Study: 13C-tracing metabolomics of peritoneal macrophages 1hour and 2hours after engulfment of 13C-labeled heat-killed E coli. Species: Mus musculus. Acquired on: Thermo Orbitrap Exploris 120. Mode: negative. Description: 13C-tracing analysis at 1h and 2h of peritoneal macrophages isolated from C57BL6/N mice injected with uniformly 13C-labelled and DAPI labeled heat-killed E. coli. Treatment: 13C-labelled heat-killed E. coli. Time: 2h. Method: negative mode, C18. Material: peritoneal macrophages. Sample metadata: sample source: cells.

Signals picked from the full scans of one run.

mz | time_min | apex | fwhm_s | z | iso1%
83.025 | 0.03 | 2.4e5 | 4 | - | -
156.895 | 0.03 | 1.5e5 | 1 | - | -
164.896 | 0.03 | 1.1e5 | 2 | - | -
188.972 | 0.04 | 1.9e5 | 2 | - | -
156.895 | 0.04 | 1.5e5 | 1 | - | -
103.040 | 0.06 | 2.9e5 | 9 | - | -
202.987 | 0.07 | 3.5e5 | 11 | - | -
75.009 | 0.07 | 1.1e5 | 3 | - | -
93.021 | 0.07 | 8.0e4 | 4 | - | -
78.919 | 0.08 | 3.6e5 | 6 | - | -
156.895 | 0.08 | 1.7e5 | 3 | - | -
194.906 | 0.09 | 3.0e5 | 6 | - | -
93.021 | 0.09 | 8.3e4 | 1 | - | -
164.896 | 0.10 | 1.1e5 | 4 | - | -
83.025 | 0.11 | 2.2e5 | 3 | - | -
158.893 | 0.11 | 1.0e5 | 2 | - | -
89.024 | 0.11 | 9.4e4 | 3 | - | -
68.014 | 0.13 | 1.2e5 | 3 | - | -
134.895 | 0.15 | 5.1e5 | 2 | - | -
126.965 | 0.15 | 4.2e5 | 1 | - | -
194.906 | 0.15 | 3.2e5 | 2 | - | -
188.972 | 0.15 | 1.8e5 | 3 | - | -
156.895 | 0.15 | 1.5e5 | 1 | - | -
164.896 | 0.15 | 1.1e5 | 1 | - | -
75.009 | 0.15 | 1.2e5 | 5 | - | -
141.017 | 0.17 | 4.3e5 | 2 | - | -
103.040 | 0.17 | 2.6e5 | 9 | - | -
156.895 | 0.17 | 1.5e5 | 1 | - | -
68.014 | 0.18 | 1.1e5 | 2 | - | -
158.893 | 0.18 | 1.1e5 | 4 | - | -
126.965 | 0.19 | 4.1e5 | 3 | - | -
194.906 | 0.19 | 3.0e5 | 2 | - | -
164.896 | 0.19 | 1.0e5 | 2 | - | -
134.895 | 0.20 | 5.2e5 | 2 | - | -
120.032 | 0.20 | 2.4e5 | 11 | - | -
156.895 | 0.20 | 1.4e5 | 2 | - | -
201.026 | 0.20 | 7.0e4 | 4 | - | -
162.893 | 0.20 | 2.6e5 | 24 | - | -
158.893 | 0.20 | 1.0e5 | 3 | - | -
194.906 | 0.21 | 3.0e5 | 2 | - | -
114.934 | 0.21 | 9.7e4 | 14 | - | -
188.972 | 0.21 | 1.7e5 | 2 | - | -
156.895 | 0.21 | 1.5e5 | 3 | - | -
166.994 | 0.22 | 7.3e4 | 5 | - | -
83.025 | 0.23 | 2.6e5 | 4 | - | -
68.014 | 0.23 | 1.2e5 | 5 | - | -
188.972 | 0.24 | 1.7e5 | 2 | - | -
127.001 | 0.24 | 3.6e5 | 5 | - | -
89.024 | 0.24 | 9.2e4 | 9 | - | -
115.040 | 0.25 | 9.1e4 | 21 | 1 | 9
134.895 | 0.26 | 4.7e5 | 3 | - | -
202.987 | 0.26 | 3.3e5 | 3 | - | -
156.895 | 0.26 | 1.5e5 | 2 | - | -
194.906 | 0.27 | 3.0e5 | 3 | - | -
89.024 | 0.27 | 9.1e4 | 1 | - | -
132.923 | 0.28 | 9.5e4 | 8 | - | -
75.009 | 0.28 | 1.5e5 | 6 | - | -
164.896 | 0.28 | 1.0e5 | 4 | - | -
127.001 | 0.29 | 3.9e5 | 2 | - | -
194.906 | 0.29 | 3.1e5 | 4 | - | -
93.021 | 0.29 | 9.7e4 | 9 | - | -
89.024 | 0.29 | 9.9e4 | 4 | - | -
158.893 | 0.29 | 9.4e4 | 2 | - | -
78.919 | 0.29 | 3.6e5 | 6 | - | -
156.895 | 0.29 | 1.5e5 | 8 | - | -
164.896 | 0.30 | 1.1e5 | 6 | - | -
202.987 | 0.31 | 3.1e5 | 2 | - | -
93.021 | 0.31 | 1.0e5 | 1 | - | -
188.972 | 0.31 | 1.8e5 | 7 | - | -
166.994 | 0.31 | 7.6e4 | 7 | - | -
83.025 | 0.32 | 2.3e5 | 13 | - | -
75.009 | 0.32 | 1.3e5 | 3 | - | -
98.025 | 0.32 | 9.1e4 | 5 | - | -
141.017 | 0.32 | 4.4e5 | 4 | - | -
117.929 | 0.33 | 2.0e5 | 1 | - | -
80.002 | 0.33 | 7.1e4 | 11 | - | -
127.001 | 0.33 | 3.9e5 | 2 | - | -
132.923 | 0.33 | 1.0e5 | 13 | - | -
158.893 | 0.33 | 9.6e4 | 5 | - | -
93.021 | 0.33 | 9.6e4 | 2 | - | -
117.929 | 0.36 | 2.1e5 | 2 | - | -
98.025 | 0.36 | 7.7e4 | 3 | - | -
134.895 | 0.38 | 5.2e5 | 7 | - | -
194.906 | 0.38 | 3.3e5 | 2 | - | -
117.929 | 0.38 | 2.0e5 | 2 | - | -
75.009 | 0.38 | 1.2e5 | 3 | - | -
164.895 | 0.38 | 9.5e4 | 2 | - | -
68.014 | 0.38 | 1.2e5 | 3 | - | -
89.024 | 0.39 | 9.5e4 | 8 | - | -
202.987 | 0.40 | 3.1e5 | 6 | - | -
103.040 | 0.41 | 2.8e5 | 8 | - | -
161.022 | 0.41 | 8.4e4 | 13 | - | -
134.895 | 0.41 | 4.0e5 | 1 | - | -
117.929 | 0.41 | 2.0e5 | 1 | - | -
75.009 | 0.41 | 1.4e5 | 4 | - | -
158.893 | 0.42 | 9.3e4 | 5 | - | -
98.025 | 0.42 | 7.9e4 | 4 | - | -
201.026 | 0.42 | 6.9e4 | 12 | - | -
187.010 | 0.42 | 8.8e4 | 16 | - | -
164.896 | 0.42 | 1.0e5 | 3 | - | -
188.972 | 0.43 | 1.7e5 | 6 | - | -
127.001 | 0.44 | 3.7e5 | 3 | - | -
194.906 | 0.44 | 3.2e5 | 2 | - | -
117.929 | 0.45 | 2.0e5 | 3 | - | -
156.895 | 0.46 | 1.3e5 | 2 | - | -
116.972 | 0.46 | 9.7e4 | 4 | - | -
93.021 | 0.46 | 1.0e5 | 8 | - | -
127.001 | 0.47 | 3.6e5 | 1 | - | -
141.017 | 0.47 | 4.4e5 | 2 | - | -
75.009 | 0.48 | 1.3e5 | 2 | - | -
194.906 | 0.49 | 3.5e5 | 2 | - | -
755.398 | 0.49 | 2.5e5 | 2 | 1 | 8
156.895 | 0.49 | 1.3e5 | 1 | - | -
717.872 | 0.49 | 1.1e5 | 2 | 2 | 142
753.893 | 0.49 | 8.9e4 | 2 | 2 | 109
503.263 | 0.50 | 7.2e4 | 2 | - | -
127.001 | 0.50 | 3.5e5 | 4 | - | -
194.906 | 0.51 | 3.7e5 | 1 | - | -
117.929 | 0.51 | 2.1e5 | 4 | - | -
158.893 | 0.51 | 9.5e4 | 8 | - | -
216.854 | 0.51 | 3.2e5 | 1 | - | -
156.895 | 0.51 | 1.5e5 | 4 | - | -
340.796 | 0.51 | 1.0e5 | 1 | - | -
318.512 | 0.51 | 1.0e5 | 4 | - | -
360.971 | 0.51 | 7.5e4 | 2 | - | -
289.068 | 0.51 | 7.4e4 | 2 | - | -
103.040 | 0.52 | 3.3e5 | 8 | - | -
120.032 | 0.52 | 2.9e5 | 6 | - | -
188.972 | 0.52 | 2.0e5 | 1 | - | -
353.995 | 0.52 | 1.5e5 | 3 | - | -
342.998 | 0.52 | 1.1e5 | 1 | - | -
164.896 | 0.52 | 1.1e5 | 6 | - | -
201.026 | 0.52 | 7.8e4 | 5 | - | -
695.014 | 0.52 | 4.7e5 | 1 | 1 | 39
351.997 | 0.52 | 4.1e5 | 3 | - | -
83.025 | 0.52 | 2.6e5 | 5 | - | -
173.996 | 0.52 | 2.5e5 | 2 | - | -
275.017 | 0.52 | 2.5e5 | 2 | 1 | 8
68.014 | 0.52 | 1.6e5 | 10 | - | -
699.005 | 0.52 | 1.3e5 | 1 | 1 | 51
305.069 | 0.52 | 9.0e4 | 1 | - | -
716.996 | 0.52 | 9.0e4 | 1 | 1 | 39
446.929 | 0.52 | 7.7e4 | 2 | 1 | 25
172.998 | 0.52 | 6.1e5 | 2 | - | -
444.971 | 0.52 | 3.5e5 | 2 | - | -
341.999 | 0.52 | 3.4e5 | 2 | - | -
629.135 | 0.52 | 2.9e5 | 2 | 1 | 19
112.937 | 0.52 | 2.3e5 | 1 | - | -
565.048 | 0.52 | 2.1e5 | 2 | 1 | 18
532.996 | 0.52 | 2.0e5 | 1 | - | -
152.986 | 0.52 | 1.8e5 | 2 | - | -
261.073 | 0.52 | 1.6e5 | 2 | 1 | 14
446.966 | 0.52 | 1.5e5 | 2 | - | -
78.959 | 0.52 | 1.4e5 | 2 | - | -
275.089 | 0.52 | 1.3e5 | 2 | - | -
693.013 | 0.52 | 1.3e5 | 1 | 1 | 38
343.008 | 0.52 | 1.2e5 | 2 | - | -
389.051 | 0.52 | 1.2e5 | 1 | - | -
335.048 | 0.52 | 1.2e5 | 2 | - | -
210.029 | 0.52 | 1.2e5 | 2 | - | -
206.968 | 0.52 | 1.1e5 | 2 | - | -
534.991 | 0.52 | 8.3e4 | 1 | - | -
247.057 | 0.52 | 7.9e4 | 2 | - | -
270.103 | 0.52 | 7.5e4 | 2 | - | -
430.956 | 0.52 | 7.5e4 | 2 | - | -
302.006 | 0.52 | 7.2e4 | 2 | - | -
193.026 | 0.52 | 7.1e4 | 1 | - | -
80.917 | 0.53 | 4.4e5 | 20 | - | -
606.075 | 0.53 | 3.2e5 | 2 | 1 | 22
356.992 | 0.53 | 3.0e5 | 2 | 1 | 11
613.140 | 0.53 | 1.9e5 | 2 | 1 | 28
215.937 | 0.53 | 1.8e5 | 2 | - | -
677.041 | 0.53 | 1.5e5 | 1 | - | -
366.985 | 0.53 | 9.5e4 | 2 | - | -
369.982 | 0.53 | 9.1e4 | 2 | - | -
426.998 | 0.53 | 7.6e4 | 1 | - | -
143.916 | 0.53 | 5.5e5 | 3 | - | -
215.067 | 0.53 | 1.1e5 | 4 | - | -
232.940 | 0.53 | 9.0e4 | 2 | - | -
434.228 | 0.53 | 7.9e4 | 2 | - | -
157.123 | 0.53 | 7.4e4 | 28 | - | -
217.003 | 0.54 | 6.6e5 | 3 | 1 | 8
202.987 | 0.54 | 6.5e5 | 3 | - | -
117.019 | 0.54 | 3.8e5 | 2 | - | -
188.972 | 0.54 | 3.4e5 | 2 | - | -
273.966 | 0.54 | 8.8e4 | 2 | - | -
471.252 | 0.54 | 8.7e4 | 2 | - | -
174.934 | 0.54 | 6.9e4 | 3 | - | -
83.025 | 0.54 | 2.7e5 | 2 | - | -
381.698 | 0.54 | 2.5e5 | 2 | - | -
764.403 | 0.54 | 1.3e5 | 2 | - | -
391.009 | 0.54 | 1.3e5 | 2 | - | -
315.042 | 0.54 | 7.2e4 | 1 | - | -
328.937 | 0.55 | 4.4e5 | 1 | - | -
426.022 | 0.55 | 2.9e5 | 3 | 1 | 13
358.948 | 0.55 | 1.8e5 | 1 | - | -
289.033 | 0.55 | 1.6e5 | 3 | - | -
461.082 | 0.55 | 1.4e5 | 2 | - | -
93.021 | 0.55 | 1.4e5 | 19 | - | -
269.916 | 0.55 | 1.3e5 | 1 | - | -
